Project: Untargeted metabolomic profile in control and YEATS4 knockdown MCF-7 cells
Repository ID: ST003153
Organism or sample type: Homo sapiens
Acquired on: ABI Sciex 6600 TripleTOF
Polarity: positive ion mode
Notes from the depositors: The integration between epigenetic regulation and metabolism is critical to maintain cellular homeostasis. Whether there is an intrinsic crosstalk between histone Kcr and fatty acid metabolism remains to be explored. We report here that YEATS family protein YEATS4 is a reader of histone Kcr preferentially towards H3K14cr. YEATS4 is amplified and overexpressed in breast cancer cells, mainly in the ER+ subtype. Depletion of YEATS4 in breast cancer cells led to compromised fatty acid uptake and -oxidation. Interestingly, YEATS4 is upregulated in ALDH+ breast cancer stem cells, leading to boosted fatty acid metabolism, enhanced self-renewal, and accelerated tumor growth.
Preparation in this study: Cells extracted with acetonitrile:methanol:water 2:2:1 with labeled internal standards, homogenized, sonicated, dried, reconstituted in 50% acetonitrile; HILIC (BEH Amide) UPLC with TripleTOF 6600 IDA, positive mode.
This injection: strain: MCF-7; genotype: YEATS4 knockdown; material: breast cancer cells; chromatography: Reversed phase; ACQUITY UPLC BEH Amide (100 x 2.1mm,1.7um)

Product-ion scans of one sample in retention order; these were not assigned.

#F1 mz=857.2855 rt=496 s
strong (>30%): 70.0675 95.9773 473.2200 706.2543 823.2915 823.4689 823.7997 827.9596 828.1254 828.2872 828.4571 843.9037 846.4736
medium (5-30%): 55.0570 158.1397 239.9279 256.2868 281.8685

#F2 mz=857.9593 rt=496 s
strong (>30%): 759.8971 820.4712 823.4609 823.6262 827.8140 827.9556 828.1213 828.2953 828.4571 828.6472
medium (5-30%): 142.0152 182.8221 254.9970 292.9011 344.4105 388.8887 441.2328 452.8777

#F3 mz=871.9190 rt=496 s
strong (>30%): 170.0996 182.7936 185.8464 199.0174 201.1345 213.1273 226.8560 237.9402 244.1520 256.1855 279.0842 384.4560 536.8630 774.0563 828.1213 828.2953 828.6270 839.4514

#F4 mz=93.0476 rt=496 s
strong (>30%): 40.0640 41.9511 45.9108 51.0231 53.0761 53.9376 55.8923 66.0312 66.9089 67.0527 67.9463 73.0225 77.0690 79.8787 81.0296 88.8852 91.0607 93.0495

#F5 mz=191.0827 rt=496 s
strong (>30%): 84.0813
medium (5-30%): 56.0500 57.0339 70.0452 83.0536 99.1044 104.0157 108.9123 121.9141 124.0883 125.1473 130.0797 134.9001 146.1209 148.1221 149.0970 149.9356 158.8634

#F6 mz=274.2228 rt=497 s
strong (>30%): 84.0813 102.0599 112.1167 144.1131 200.1352
medium (5-30%): 46.0509 57.0349 60.0400 74.0638 84.8913 99.0596 103.0947 114.0716 129.1214 136.0418 158.9519 167.9910 171.0816

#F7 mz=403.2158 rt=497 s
strong (>30%): 258.1892 332.1411 403.2164
medium (5-30%): 47.9478 70.0605 87.0596 112.0557 118.8594 122.0755 142.9530 147.0806 150.0647 187.1169 290.1609 342.9802 349.1816 359.2189 385.2087

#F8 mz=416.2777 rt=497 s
strong (>30%): 69.0536 71.0900 84.0839 100.0482 101.0671 113.0741 114.0911 116.0751 118.8533 120.0883 129.0607 130.0941 175.1217 177.1379 257.9499 258.2005 403.2023 416.2763

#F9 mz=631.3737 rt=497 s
strong (>30%): 60.0509 70.0663 71.0710 84.0813 86.0984 87.1015 102.0571 157.1022 169.1351 183.1625 189.1254 197.1384 204.1012 211.1154 217.0973 242.9655 267.8320 318.6550

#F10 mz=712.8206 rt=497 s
strong (>30%): 60.0454 70.0675 72.0864 84.0478 102.0557 106.0552 108.1013 123.1025 129.1070 176.0509 198.0887 252.9835 262.8165 263.1789 265.0403 272.0923 277.7007 323.7276

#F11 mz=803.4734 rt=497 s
strong (>30%): 70.0640 127.0870 128.8325 144.0658 184.0861 251.1205 255.1295 269.0432 292.6943 315.7290 327.2010 362.7033 371.2050 409.9181 412.2803 420.1361 432.8333 744.9095

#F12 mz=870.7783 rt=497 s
strong (>30%): 72.0876 143.9124 147.1164 149.0850 171.8233 184.1834 223.2152 288.1487 317.6748 323.9425 406.8140 482.8128 486.3178 491.5322 590.9552 594.3491 611.3498 619.1128

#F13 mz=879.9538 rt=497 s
strong (>30%): 125.9204 200.0319 214.2100 227.8266 227.9496 230.1382 231.2140 233.1005 234.2133 267.7446 281.0669 290.0172 298.8770 326.1469 349.8621 828.2874 857.0682 879.9547

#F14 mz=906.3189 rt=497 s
strong (>30%): 157.8482 171.2104 225.0878 248.7454 270.0538 271.0015 295.0626 303.9716 399.7781 410.4817 412.6599 420.3291 429.1047 480.8909 482.0812 584.2542 586.7639 879.8421

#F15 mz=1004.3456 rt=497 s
strong (>30%): 165.8123 183.0807 186.0822 204.0851 267.2780 322.4014 361.2488 369.4119 372.0069 373.1869 389.6624 879.9505 880.1882 880.3007 906.1524 906.2920 906.6855 1004.3593

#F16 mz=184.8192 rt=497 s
strong (>30%): 87.1029 98.9869 125.0043
medium (5-30%): 45.0361 61.0866 71.0746 72.0769 126.0072
weak (<5%): 60.0835 99.9906 105.1137 167.0706

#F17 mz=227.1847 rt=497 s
strong (>30%): 72.0816 87.1002 98.9855 125.0043 126.0088 145.0154 167.0742 168.1422
medium (5-30%): 45.9346 61.0822 70.0710 71.0769 80.9765 84.0878 84.9988 86.0958 96.0393 98.0426

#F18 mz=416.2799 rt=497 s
strong (>30%): 46.0690 58.9204 71.0852 85.1063 111.0464 112.1391 113.1130 129.0623 145.0052 175.1273 196.9274 205.1365 232.9525 243.0159 271.8976 278.2748 283.0685 416.2821

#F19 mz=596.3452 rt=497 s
strong (>30%): 87.0583 102.0557 104.0544 129.1054 596.3448
medium (5-30%): 44.0494 70.0675 84.0826 85.0558 88.8998 99.9611 137.1028 147.0738 170.1638 179.9000 230.1382 240.1369 244.1301

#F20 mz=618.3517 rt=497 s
strong (>30%): 56.0458 70.0663 84.0530 86.0997 89.0496 106.0523 129.1086 153.1726 184.0785 186.0266 187.0900 201.8407 213.0884 215.1449 222.9381 569.2891 596.3483 596.5885

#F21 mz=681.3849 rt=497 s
strong (>30%): 63.8893 69.0069 70.0687 72.0828 86.0971 129.1070 130.0893 138.0308 142.1845 143.9512 152.1758 176.9658 179.1017 225.8876 262.2472 266.7636 285.7728 558.0583

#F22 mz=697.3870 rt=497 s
strong (>30%): 72.0828 77.0295 86.0984 102.0500 122.0833 147.0823 244.8267 254.9724 275.9891 353.6524 359.1896 399.3370 458.2080 483.0413 506.1021 514.9678 525.2431 685.3839

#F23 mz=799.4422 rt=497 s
strong (>30%): 70.0722 86.0984 87.9733 120.0714 239.8800 246.7855 261.1173 265.8188 294.0905 338.3269 355.8706 365.1618 376.4083 429.1571 460.9859 552.5773 559.2042 655.7764

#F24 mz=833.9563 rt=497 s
strong (>30%): 49.9794 70.0675 70.9703 144.8361 148.1170 151.8916 210.7908 212.1130 236.2955 304.2681 305.7063 307.0223 330.1718 363.1585 374.1731 380.4490 500.0311 621.8152

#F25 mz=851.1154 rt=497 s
strong (>30%): 392.8704 645.6489 834.1219 834.2802 834.4548 834.6293 834.7795
medium (5-30%): 141.9868 165.1777 209.0397 209.9571 218.2584 228.1067 239.2427 264.0323 267.1815 309.7668 366.9041

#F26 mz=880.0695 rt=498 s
strong (>30%): 212.1540 235.7428 240.9543 258.7292 290.8340 292.1704 307.7739 318.2011 330.0186 356.9053 393.2131 410.5044 431.9128 436.6661 571.4171 697.2413 834.2883 834.4507

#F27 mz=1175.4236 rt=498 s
strong (>30%): 1175.4391
weak (<5%): 47.0577 99.8950 194.9346 248.7720 309.3316 333.9467 381.0221 454.6920 462.0577 470.2349 480.3794 509.5160 521.7382 578.0577 582.0958 586.3316 597.2787

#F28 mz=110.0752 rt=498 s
strong (>30%): 56.0521 66.0358 82.0550 83.0625 93.0495
medium (5-30%): 41.9730 44.0251 53.0075 54.0346 54.9955 56.9628 61.0668 62.9682 64.0186 67.0434 69.0454 73.9816 81.0498

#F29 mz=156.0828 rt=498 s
strong (>30%): 83.0625 93.0481 110.0740
medium (5-30%): 56.0511 81.0473 82.0550 95.0626
weak (<5%): 66.0346 68.0495

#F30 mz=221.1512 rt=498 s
strong (>30%): 83.0625 110.0770
medium (5-30%): 56.0511 68.0506 81.0460 84.0813 93.0468 95.0626 189.0945 204.1152
weak (<5%): 72.0792 82.0537 130.0733 132.0490 146.1260 163.0909

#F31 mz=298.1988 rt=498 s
strong (>30%): 61.0131 75.0284 97.0321 136.0631 136.9383 193.1140 194.0996 199.1285 239.1275 262.9440 274.9883
medium (5-30%): 45.9594 72.0733 98.9757 142.0018 155.8733 165.0892 166.1019

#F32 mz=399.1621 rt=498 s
strong (>30%): 97.0307 102.0585 136.0664 250.1037
medium (5-30%): 298.1096
weak (<5%): 56.0490 74.0626 145.0391

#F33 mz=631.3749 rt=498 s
strong (>30%): 97.0293 136.0664 250.1037
medium (5-30%): 56.0490 70.0663 84.0852 102.0556 116.0721 119.0311 129.1150 137.0123 163.0389 169.0966 171.2030 184.0842 185.0961 287.1809 298.1096

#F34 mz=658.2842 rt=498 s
strong (>30%): 58.0402 128.9218 140.0525 159.0760 165.1343 170.0629 186.0802 204.1032 223.8560 258.0176 274.2896 277.7030 325.3098 332.6714 334.1084 334.6506 353.1028 360.6906

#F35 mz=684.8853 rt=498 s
strong (>30%): 273.1132 342.0360 429.0988 430.1154 655.5748 655.9778
medium (5-30%): 129.0894 142.1425 148.0657 153.0769 194.1329 202.1243 212.1457 240.1500 240.9477 257.8370 266.1969 285.1103

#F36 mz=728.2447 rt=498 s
strong (>30%): 106.0436 148.0623 204.0951 209.1962 216.1168 260.1213 276.1198 295.2388 331.4012 348.8429 367.0710 631.7476 635.1467 635.3522 655.5748 655.7690 655.9706 661.7857

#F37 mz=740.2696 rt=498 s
strong (>30%): 70.0651 72.0864 74.0626 114.0175 119.1476 167.1269 169.1149 187.1188 204.0951 217.0910 219.9058 248.7852 325.0995 366.1480 392.8675 401.2940 655.9814 728.3858

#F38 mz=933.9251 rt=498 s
strong (>30%): 40.9126 86.0984 104.0085 215.9805 221.9571 249.9837 257.8664 349.3339 378.1115 406.7232 431.9010 522.1555 529.4029 554.2732 560.3380 576.0421 635.2919 740.3442

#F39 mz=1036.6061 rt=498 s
strong (>30%): 157.0282 175.8254 186.2183 211.9431 213.0720 231.2182 243.1363 262.3109 265.8828 284.8066 303.3494 443.7604 450.9358 452.0616 452.5129 469.6833 477.2580 934.2714

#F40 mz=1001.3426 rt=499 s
strong (>30%): 1001.3282
medium (5-30%): 158.0301 254.2726 305.7554 429.8881 477.3194 494.3091 634.6651 684.4348 721.4651 767.9765 820.9342 883.9026 891.7542 902.8174 922.6195
weak (<5%): 309.1338 310.8039

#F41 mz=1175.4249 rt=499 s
strong (>30%): 1175.4196
weak (<5%): 1001.1282 1001.3372 1001.5640 1055.3408 1171.7509

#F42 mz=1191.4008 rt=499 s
strong (>30%): 1175.4243 1191.3977
medium (5-30%): 129.9435 147.1164 165.8521 184.0746 281.7317 300.2951 346.1707 353.0526 454.5211 481.0264 485.0572 537.6839 563.5028 851.2356 923.9647 998.0623

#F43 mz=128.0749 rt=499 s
strong (>30%): 55.0580 82.0689
weak (<5%): 41.0422 42.0276 44.0503 46.0203 47.0731 47.9604 49.0764 54.0377 55.9627 56.9500 63.9140 67.0549 83.0765 86.0605 117.1404 128.0742

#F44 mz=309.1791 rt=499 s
strong (>30%): 76.0201 84.0452 116.0205 128.0758 130.0588 163.0244 208.0674 225.1298
medium (5-30%): 77.0270 82.0651 85.0544 86.0997 97.0334 126.0576 131.0624 139.0977 143.0403 145.0153

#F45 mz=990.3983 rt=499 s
strong (>30%): 72.0804 76.0226 84.0465 130.0556 184.0802 225.0960 325.1296 331.1503 487.1824 492.2393 507.5222 649.2601 811.2861 913.0136
medium (5-30%): 191.0687 201.0267 211.7711 213.2626

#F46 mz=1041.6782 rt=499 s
strong (>30%): 990.3467 1041.6881
medium (5-30%): 189.8081 206.2590 214.2201 214.9097 221.8711 224.8305 228.2657 231.0300 231.7398 235.0311 238.7254 244.1979 298.7965 371.7599 990.5414 1002.5687

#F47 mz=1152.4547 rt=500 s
strong (>30%): 325.1321 487.1824 649.2457 811.3021 973.3795 1041.6881 1041.8877 1085.5947
medium (5-30%): 319.7620 332.1869 337.0198 340.7323 343.8081 343.9931 344.3112 353.3456 361.8871 371.1477

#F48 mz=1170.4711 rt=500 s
strong (>30%): 325.1245 487.1887 649.2529 811.2981 973.3751
medium (5-30%): 67.9694 451.1624 464.3893 469.1776 488.1911 505.1978 598.1611 667.2665 829.3223 846.0723 991.3997 1135.4360 1153.4500

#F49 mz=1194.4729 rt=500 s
strong (>30%): 222.1098 325.1296 384.1747 487.1917 546.2225 649.2422 708.2870 811.3101 852.3465 870.3417 1014.4179 1032.4058 1176.4645
medium (5-30%): 204.0970 528.2164 665.1844 690.2816 764.0707

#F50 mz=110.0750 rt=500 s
strong (>30%): 56.0510 66.0357 81.0472 83.0624 93.0481
medium (5-30%): 42.0330 54.0356 69.0477 82.0549 110.0710
weak (<5%): 67.0434 80.0508

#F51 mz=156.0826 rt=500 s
strong (>30%): 83.0624 93.0467 110.0754
medium (5-30%): 56.0510 68.0506 81.0472 82.0549 95.0625

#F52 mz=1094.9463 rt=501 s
strong (>30%): 213.1313
medium (5-30%): 70.0651 214.1358
weak (<5%): 184.0783 1071.9181 1072.1252 1072.3185

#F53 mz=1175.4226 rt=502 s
strong (>30%): 1175.4236
medium (5-30%): 184.0821 444.0592 1053.8387 1068.4838
weak (<5%): 137.1751 141.8896 147.1197 188.1139 214.0206 235.7318 240.0954 248.1626 252.0074 484.3360 492.6853 496.0256 529.4381

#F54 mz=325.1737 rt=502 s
strong (>30%): 84.0826
medium (5-30%): 56.0521 97.0321 128.0743 184.0803
weak (<5%): 64.9281 127.0948 163.1142

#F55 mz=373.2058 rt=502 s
strong (>30%): 70.0640 97.0279 123.0619 130.0941 136.0598 137.0698 171.1147 184.0841 228.1745 316.7836
medium (5-30%): 111.0286 113.0487 119.0219 121.1255 122.0025 124.0648 135.1221 143.8348

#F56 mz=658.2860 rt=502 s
strong (>30%): 70.0687 117.0066 168.0638 204.0951 366.1506 384.4725 497.4165 512.2222 531.8080 649.2103
medium (5-30%): 127.1138 128.9361 130.1646 146.9528 167.0796 168.9486 171.0614 174.0539

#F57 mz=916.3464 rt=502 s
strong (>30%): 64.0647 70.0675 86.0971 91.0969 112.0289 184.0784 348.3128 558.8318 709.4286 916.3336
medium (5-30%): 185.8042 194.1309 204.0991 209.1107 222.8835 226.1199 241.2423 246.2161

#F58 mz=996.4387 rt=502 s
strong (>30%): 184.0803 204.0971 280.1487 308.0919 366.1506 425.1892 512.2285 658.2653 952.4129 971.0532 987.5497
medium (5-30%): 205.1062 222.2398 250.1414 266.8553 276.7880 277.7686 284.8492

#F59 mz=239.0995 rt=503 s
strong (>30%): 70.0675 84.0826 96.0820 98.9771 108.9064 114.8459 126.0687 136.9382 148.9631 221.1726
medium (5-30%): 56.0521 59.0574 79.0331 81.0688 89.0044 98.0550 102.1138 109.0561

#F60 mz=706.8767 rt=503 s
strong (>30%): 86.0984 88.0695 132.1136 149.9648 155.8207 157.9700 159.0866 184.0841 187.1168 198.9262 204.0891 215.1427 231.0665 284.0173 292.0598 301.6848 314.8555 694.4569
